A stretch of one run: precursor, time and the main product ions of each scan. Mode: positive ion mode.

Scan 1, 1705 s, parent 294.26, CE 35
strong (>30%): 249.08
medium (5-30%): 250.11
weak (<5%): 173.06

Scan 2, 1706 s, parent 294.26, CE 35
strong (>30%): 249.02
medium (5-30%): 250.08

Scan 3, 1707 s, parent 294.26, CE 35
strong (>30%): 249.08
medium (5-30%): 250.18
weak (<5%): 173.03

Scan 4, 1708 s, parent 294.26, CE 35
strong (>30%): 249.09
medium (5-30%): 250.18

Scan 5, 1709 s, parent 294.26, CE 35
strong (>30%): 249.08
medium (5-30%): 250.13
weak (<5%): 173.02

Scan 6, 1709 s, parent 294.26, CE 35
strong (>30%): 249.01
medium (5-30%): 250.05
weak (<5%): 173.04

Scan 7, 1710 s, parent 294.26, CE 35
strong (>30%): 249.01
medium (5-30%): 250.12
weak (<5%): 173.07

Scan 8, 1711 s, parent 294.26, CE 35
strong (>30%): 249.09
medium (5-30%): 250.06
weak (<5%): 173.12

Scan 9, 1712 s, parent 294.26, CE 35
strong (>30%): 249.04
medium (5-30%): 250.06
weak (<5%): 172.97

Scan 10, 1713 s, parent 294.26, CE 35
strong (>30%): 249.10
medium (5-30%): 250.16
weak (<5%): 173.10

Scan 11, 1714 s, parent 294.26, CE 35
strong (>30%): 248.95
medium (5-30%): 250.05
weak (<5%): 172.97

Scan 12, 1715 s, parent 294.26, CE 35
strong (>30%): 249.04
medium (5-30%): 250.13
weak (<5%): 173.00

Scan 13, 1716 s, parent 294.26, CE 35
strong (>30%): 249.09
medium (5-30%): 250.07
weak (<5%): 173.05

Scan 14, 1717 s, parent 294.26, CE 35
strong (>30%): 249.04
medium (5-30%): 250.00
weak (<5%): 173.02

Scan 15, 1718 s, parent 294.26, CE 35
strong (>30%): 249.02
medium (5-30%): 250.09
weak (<5%): 173.00

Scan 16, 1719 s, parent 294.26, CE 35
strong (>30%): 249.03
medium (5-30%): 250.05
weak (<5%): 173.02

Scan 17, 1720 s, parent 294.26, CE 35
strong (>30%): 249.05
medium (5-30%): 250.04
weak (<5%): 173.04

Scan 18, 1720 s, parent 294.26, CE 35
strong (>30%): 249.08
medium (5-30%): 250.11

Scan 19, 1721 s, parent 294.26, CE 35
strong (>30%): 249.06
medium (5-30%): 250.03
weak (<5%): 173.02

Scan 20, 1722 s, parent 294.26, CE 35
strong (>30%): 249.07
medium (5-30%): 250.08
weak (<5%): 173.07

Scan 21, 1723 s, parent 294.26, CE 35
strong (>30%): 249.05
medium (5-30%): 250.07
weak (<5%): 173.04

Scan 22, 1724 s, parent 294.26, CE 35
strong (>30%): 249.05
medium (5-30%): 250.08
weak (<5%): 173.15

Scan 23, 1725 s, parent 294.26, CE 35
strong (>30%): 249.06
medium (5-30%): 250.15
weak (<5%): 173.13

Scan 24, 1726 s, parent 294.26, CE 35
strong (>30%): 249.05
medium (5-30%): 250.16
weak (<5%): 173.12

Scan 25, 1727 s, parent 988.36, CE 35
strong (>30%): 969.34 745.07 801.47 944.73 970.28 971.22 946.29
medium (5-30%): 746.05 963.41 967.36 953.34 802.69 958.62 942.12

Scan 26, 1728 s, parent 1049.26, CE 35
strong (>30%): 1000.88 1032.26 1031.11 992.20 1001.76 960.91 1009.47 970.63 1033.50 801.74 995.93 1010.48 1017.52 744.82

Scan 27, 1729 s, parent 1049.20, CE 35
strong (>30%): 1001.48 1000.48 1010.90 992.68 969.52 1009.37 998.59 1031.47 744.95 1017.60 1032.34 1010.19 980.41 1020.78

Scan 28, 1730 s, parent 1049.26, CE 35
strong (>30%): 1001.59 1000.60 1032.46 1034.50 1010.23 1033.46 998.72 968.48 1011.41 964.16
medium (5-30%): 969.80 1013.81 1002.93 992.88

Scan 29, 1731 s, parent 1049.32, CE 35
strong (>30%): 1001.36 1032.87 1000.56 1020.39 966.79 1022.61 992.37
medium (5-30%): 1013.62 984.38 1007.62 1010.61 1011.73 1030.40 1017.88

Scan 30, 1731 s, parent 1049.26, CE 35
strong (>30%): 1001.03 1019.27 1023.29 969.35 1032.42
medium (5-30%): 1021.20 1004.57 1010.96 1002.71 1014.83 1017.89 1020.30 1010.19 992.51

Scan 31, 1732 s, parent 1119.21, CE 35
strong (>30%): 1100.42 1076.01 1101.79 1074.55 1098.66 1066.25 1047.61 1076.85 1001.56 1058.57 1088.57 1053.04 1046.41 1089.29

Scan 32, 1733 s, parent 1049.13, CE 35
strong (>30%): 1001.04 970.33 1017.85 1032.60 992.33 1001.89 1011.35 999.94 960.86 1004.23
medium (5-30%): 1019.88 998.80 962.10 1006.37

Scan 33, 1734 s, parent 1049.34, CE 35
strong (>30%): 1001.36 1030.08 801.31 1032.44 979.02 998.85
medium (5-30%): 976.77 1030.90 1000.46 745.16 1002.29 967.70 987.95 969.10

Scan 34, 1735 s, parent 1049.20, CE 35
strong (>30%): 1001.33 1010.40 1032.53 1017.88 966.60 992.67 1001.99 970.57 998.99 1000.45 1033.41 1019.10 978.76 1034.31

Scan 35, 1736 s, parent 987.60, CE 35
strong (>30%): 969.32 801.56 967.37 745.07 970.48 966.10 958.73 971.47 802.45 968.24 962.99
medium (5-30%): 942.14 972.77 954.42

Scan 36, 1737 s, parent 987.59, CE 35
strong (>30%): 969.51 965.89 968.12 801.59 917.49 745.14 915.95 802.98 895.48 924.61 914.32 970.37 961.77 971.97

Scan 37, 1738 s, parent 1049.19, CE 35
strong (>30%): 1000.49 1017.57 1001.36 1032.93 1026.59 1033.92 1020.66 1014.69 1030.93 963.74 1030.06 745.51 1006.58 1010.14

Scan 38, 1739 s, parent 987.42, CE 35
strong (>30%): 901.02 967.97 745.07 969.70 965.77 955.61 801.55 966.98 940.20 961.34 802.44 972.08 945.29 970.79

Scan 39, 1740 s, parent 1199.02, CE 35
strong (>30%): 1151.13 1164.03 1182.79 1180.38 1171.95 1163.08 1134.43
medium (5-30%): 1155.78 1156.67 1145.79 1178.98 1107.75 1132.38 1181.54

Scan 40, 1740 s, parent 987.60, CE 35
strong (>30%): 970.54 969.48 745.16 801.55 965.98 967.73 942.09 966.91 875.35 949.89 968.49
medium (5-30%): 923.44 938.67 961.70

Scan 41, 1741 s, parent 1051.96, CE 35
strong (>30%): 1023.14 1001.97 1035.01 1001.09 1003.30 970.04 1004.42 1021.09 1017.76 1033.88 976.90 1027.01 745.11 993.03

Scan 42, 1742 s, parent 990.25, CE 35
strong (>30%): 971.36 969.33 972.22 970.39 973.28 967.98 745.71
medium (5-30%): 917.00 974.02 964.10 961.16 919.71 944.73 957.87

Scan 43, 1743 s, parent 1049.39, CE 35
strong (>30%): 1020.54 1001.46 1000.66 992.42 1034.49 1003.66 998.72 1032.95 966.84 1005.13 1002.25 953.09 1031.03 1035.64

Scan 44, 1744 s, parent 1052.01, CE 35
strong (>30%): 1001.05 1034.09 1003.18 1021.32 1003.85 1035.44 1001.98 1020.09 1013.11 1011.85 963.14 969.19 1029.05 1022.35

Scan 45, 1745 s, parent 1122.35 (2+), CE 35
strong (>30%): 1187.74 1185.80 1166.92 1103.05 1198.85 1163.21 1101.69 1104.93 1184.69 1196.01 1152.31 1172.94
medium (5-30%): 1091.59 1164.41

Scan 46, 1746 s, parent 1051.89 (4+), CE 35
strong (>30%): 1106.91 1162.60 1103.39 1074.69 1079.01 1001.42 1295.81 1204.94 1003.74 1076.31 1166.85 1104.46 1098.52 1020.72

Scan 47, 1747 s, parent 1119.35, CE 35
strong (>30%): 1100.77 1076.15 1100.04 1066.25 1074.43 1102.92 1001.21 1101.90 1096.80 1098.48 1054.64 1058.61 1064.89 992.47

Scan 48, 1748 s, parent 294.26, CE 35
strong (>30%): 249.00
medium (5-30%): 250.03
weak (<5%): 173.06

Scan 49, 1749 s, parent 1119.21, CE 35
strong (>30%): 1100.79 1100.06 1076.25 1101.94 1102.75 1066.29 1087.94 1001.36 1077.27 1010.69 1098.56 1062.11 1074.47
medium (5-30%): 1052.77

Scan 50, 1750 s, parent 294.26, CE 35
strong (>30%): 249.07
medium (5-30%): 250.15
weak (<5%): 173.03

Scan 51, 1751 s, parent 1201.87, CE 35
strong (>30%): 1184.61 1154.48 1174.97 1162.80 1185.77 1134.54 1183.28 1156.71 1167.11 1171.65 1164.34 1182.52 1110.39 1156.10

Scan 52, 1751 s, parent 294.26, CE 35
strong (>30%): 249.08
medium (5-30%): 250.13
weak (<5%): 173.07

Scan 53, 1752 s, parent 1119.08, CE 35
strong (>30%): 1100.48 1076.14 1102.70 1089.48 1064.43 1103.60 992.47 1001.32 1084.01 1066.06 1096.72 1101.47
medium (5-30%): 1020.53 1046.05

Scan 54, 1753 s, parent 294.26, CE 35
strong (>30%): 249.04
medium (5-30%): 250.10
weak (<5%): 173.09

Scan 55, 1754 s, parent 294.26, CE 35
strong (>30%): 249.06
medium (5-30%): 250.07
weak (<5%): 173.04

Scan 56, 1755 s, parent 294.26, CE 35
strong (>30%): 249.00
medium (5-30%): 250.02
weak (<5%): 172.95

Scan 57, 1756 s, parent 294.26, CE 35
strong (>30%): 249.01
medium (5-30%): 250.10
weak (<5%): 172.98

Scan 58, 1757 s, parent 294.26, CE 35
strong (>30%): 249.03
medium (5-30%): 250.04
weak (<5%): 173.08

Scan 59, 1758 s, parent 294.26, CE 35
strong (>30%): 249.09
medium (5-30%): 250.17
weak (<5%): 173.04

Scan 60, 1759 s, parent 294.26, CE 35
strong (>30%): 249.03
medium (5-30%): 250.04
weak (<5%): 173.12

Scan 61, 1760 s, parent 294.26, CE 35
strong (>30%): 249.02
medium (5-30%): 250.04
weak (<5%): 173.02

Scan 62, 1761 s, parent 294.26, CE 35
strong (>30%): 249.05
medium (5-30%): 250.09
weak (<5%): 173.09

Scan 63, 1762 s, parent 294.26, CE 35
strong (>30%): 249.03
medium (5-30%): 250.04
weak (<5%): 173.07

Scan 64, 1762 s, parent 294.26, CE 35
strong (>30%): 249.05
medium (5-30%): 250.01
weak (<5%): 173.09

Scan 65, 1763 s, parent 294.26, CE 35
strong (>30%): 249.06
medium (5-30%): 250.18
weak (<5%): 173.14

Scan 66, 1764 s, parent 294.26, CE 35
strong (>30%): 249.05
medium (5-30%): 250.17

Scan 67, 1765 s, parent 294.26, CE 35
strong (>30%): 249.04
medium (5-30%): 250.06
weak (<5%): 172.94

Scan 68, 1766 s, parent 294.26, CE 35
strong (>30%): 249.01
medium (5-30%): 250.02
weak (<5%): 172.99

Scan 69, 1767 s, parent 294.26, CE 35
strong (>30%): 249.03
medium (5-30%): 250.08
weak (<5%): 173.05

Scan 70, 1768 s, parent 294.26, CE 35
strong (>30%): 249.03
medium (5-30%): 250.01
weak (<5%): 173.02

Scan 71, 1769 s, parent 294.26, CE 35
strong (>30%): 249.02
medium (5-30%): 250.10
weak (<5%): 173.04

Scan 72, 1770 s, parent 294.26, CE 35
strong (>30%): 249.01
medium (5-30%): 250.03
weak (<5%): 172.94

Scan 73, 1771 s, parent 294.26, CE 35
strong (>30%): 249.03
medium (5-30%): 250.13
weak (<5%): 173.08

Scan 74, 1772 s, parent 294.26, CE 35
strong (>30%): 249.03
medium (5-30%): 249.99
weak (<5%): 173.03

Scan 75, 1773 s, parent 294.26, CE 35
strong (>30%): 249.03
medium (5-30%): 250.06
weak (<5%): 172.98

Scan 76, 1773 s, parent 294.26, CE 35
strong (>30%): 249.03
medium (5-30%): 250.11
weak (<5%): 173.09

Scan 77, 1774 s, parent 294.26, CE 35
strong (>30%): 249.03
medium (5-30%): 250.07
weak (<5%): 172.95

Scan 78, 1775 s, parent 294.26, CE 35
strong (>30%): 249.01
medium (5-30%): 250.10
weak (<5%): 173.12

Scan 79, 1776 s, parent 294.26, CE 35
strong (>30%): 249.04
medium (5-30%): 250.19
weak (<5%): 173.08

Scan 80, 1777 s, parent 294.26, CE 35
strong (>30%): 249.07
medium (5-30%): 250.13
weak (<5%): 173.03

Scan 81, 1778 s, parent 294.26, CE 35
strong (>30%): 249.08
medium (5-30%): 250.08
weak (<5%): 173.03

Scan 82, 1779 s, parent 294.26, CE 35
strong (>30%): 249.07
medium (5-30%): 250.14
weak (<5%): 173.04

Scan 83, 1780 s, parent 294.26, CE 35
strong (>30%): 249.06
medium (5-30%): 250.02
weak (<5%): 173.08

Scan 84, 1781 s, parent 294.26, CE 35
strong (>30%): 249.05
medium (5-30%): 250.14
weak (<5%): 173.15

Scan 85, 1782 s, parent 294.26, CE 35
strong (>30%): 249.07
medium (5-30%): 250.15

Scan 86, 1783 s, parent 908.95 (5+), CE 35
strong (>30%): 963.50 1160.54 859.19 970.73 968.64 1062.86 976.73 892.09 954.22 863.49 669.88 1043.17 997.18 889.78

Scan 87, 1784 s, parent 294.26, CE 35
strong (>30%): 249.06
medium (5-30%): 250.05

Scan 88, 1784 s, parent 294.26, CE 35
strong (>30%): 249.04
medium (5-30%): 250.16
weak (<5%): 172.99

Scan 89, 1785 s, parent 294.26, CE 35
strong (>30%): 249.06
medium (5-30%): 250.08
weak (<5%): 173.04

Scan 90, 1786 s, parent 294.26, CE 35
strong (>30%): 249.06
medium (5-30%): 250.14
weak (<5%): 173.08

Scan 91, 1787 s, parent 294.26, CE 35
strong (>30%): 249.08
medium (5-30%): 250.10

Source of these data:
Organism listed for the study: Arabidopsis thaliana
Instrument: LTQ-FT (Thermo Fisher Scientific)
Sample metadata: organism: Arabidopsis thaliana; tissue: culture cell; ecotype: T87
Study: Arabidopsis thaliana T87 culture cell metabolite analysis
Accession: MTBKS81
